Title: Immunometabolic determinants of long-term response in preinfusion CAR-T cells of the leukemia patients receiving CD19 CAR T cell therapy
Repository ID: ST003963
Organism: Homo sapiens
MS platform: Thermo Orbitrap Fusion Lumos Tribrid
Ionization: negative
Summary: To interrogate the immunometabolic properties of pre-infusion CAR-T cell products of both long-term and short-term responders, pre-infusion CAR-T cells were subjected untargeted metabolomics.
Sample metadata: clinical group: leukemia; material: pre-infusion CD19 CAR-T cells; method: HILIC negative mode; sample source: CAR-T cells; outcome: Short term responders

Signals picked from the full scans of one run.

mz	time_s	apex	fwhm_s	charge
200.9551	508	5.9e4	6	-
73.0295	509	3.0e5	5	-
294.9424	509	5.2e4	39	-
124.0041	509	3.2e4	56	-
168.9907	510	3.4e5	9	-
103.0037	510	1.9e5	9	-
111.0088	510	1.7e5	8	-
175.0247	510	1.0e5	5	-
157.0507	510	5.7e4	80	-
213.0013	510	5.3e4	41	-
288.9688	510	5.3e4	7	-
111.0200	510	2.9e5	37	1
202.1118	510	4.5e4	4	-
127.0765	510	3.5e4	57	-
124.1219	511	2.9e5	7	-
115.0037	511	2.8e5	8	-
201.6847	512	1.3e5	3	-
156.9979	512	6.6e4	61	-
382.1004	512	4.7e4	6	-
178.0087	512	3.8e4	4	-
71.0138	512	3.8e4	18	-
201.0773	512	3.3e4	44	-
112.9993	512	3.0e5	14	-
202.0994	512	2.7e5	5	-
202.0549	512	2.4e5	4	-
202.1089	512	9.8e4	4	-
510.0620	512	9.3e4	5	-
246.9679	512	9.2e4	5	-
205.0822	512	8.5e4	6	-
693.1201	512	8.0e4	3	-
324.9453	512	7.7e4	7	-
406.0223	512	7.3e4	5	-
273.8910	512	6.0e4	17	-
130.9573	512	5.7e4	18	-
89.8136	512	5.4e4	6	-
472.1587	512	5.1e4	4	-
215.0922	512	5.1e4	33	-
228.9573	512	4.0e4	7	-
187.1342	512	3.7e4	5	-
260.9969	512	3.3e4	61	-
173.1185	512	3.3e4	22	-
520.0210	512	3.2e4	3	-
86.5139	512	3.2e4	6	-
510.0073	512	3.1e4	5	-
424.0334	513	2.8e5	4	1
368.0376	513	2.1e5	5	-
502.0104	513	1.3e5	3	1
444.0325	513	9.3e4	5	-
138.9708	513	6.2e4	4	-
715.1011	513	5.9e4	3	-
173.0819	513	4.9e4	80	-
459.9967	513	4.7e4	5	-
466.0146	513	1.8e5	5	-
450.0410	513	1.2e5	5	-
201.6815	513	1.0e5	3	-
356.0898	513	5.5e4	5	-
487.9968	513	5.2e4	5	-
532.0440	513	4.5e4	6	-
548.0179	513	3.8e4	5	-
171.0064	514	2.4e5	6	-
121.0295	514	2.0e5	9	-
263.9397	514	1.3e5	56	-
336.8985	514	6.2e4	14	-
331.0719	514	5.7e4	5	-
378.1338	514	4.0e4	7	-
208.9214	514	3.2e4	6	-
156.0050	514	3.2e4	22	-
264.9397	514	3.1e4	28	-
153.9911	514	8.6e4	8	-
113.0213	514	5.4e4	12	-
263.9495	514	3.5e4	14	-
88.0040	515	2.5e5	57	-
202.4754	515	1.3e5	7	-
171.0663	515	1.3e5	44	-
178.2915	515	6.5e4	3	-
246.1093	516	9.4e4	9	-
114.0276	516	9.3e4	13	-
202.1120	516	7.3e4	4	-
274.9062	516	6.0e4	14	-
203.0298	516	3.6e4	4	-
116.0255	516	1.9e5	8	1
202.0450	516	1.0e5	6	-
187.0727	516	4.7e4	6	-
269.9835	516	3.5e4	5	-
586.0960	516	3.4e4	7	-
194.9468	516	3.4e4	5	-
358.9092	516	3.1e4	13	-
278.9314	516	3.0e4	19	-
138.9802	517	1.2e5	13	-
175.0248	517	9.4e4	5	-
416.8759	517	3.4e4	12	-
119.0251	517	4.3e4	41	-
238.9108	517	3.1e4	13	-
91.0302	518	1.1e5	3	-
191.0280	518	6.8e4	7	-
202.1151	518	4.3e4	10	-
89.8135	518	4.2e4	3	-
241.0230	518	3.5e4	5	-
464.9692	518	7.4e4	5	-
156.0013	518	6.0e4	83	-
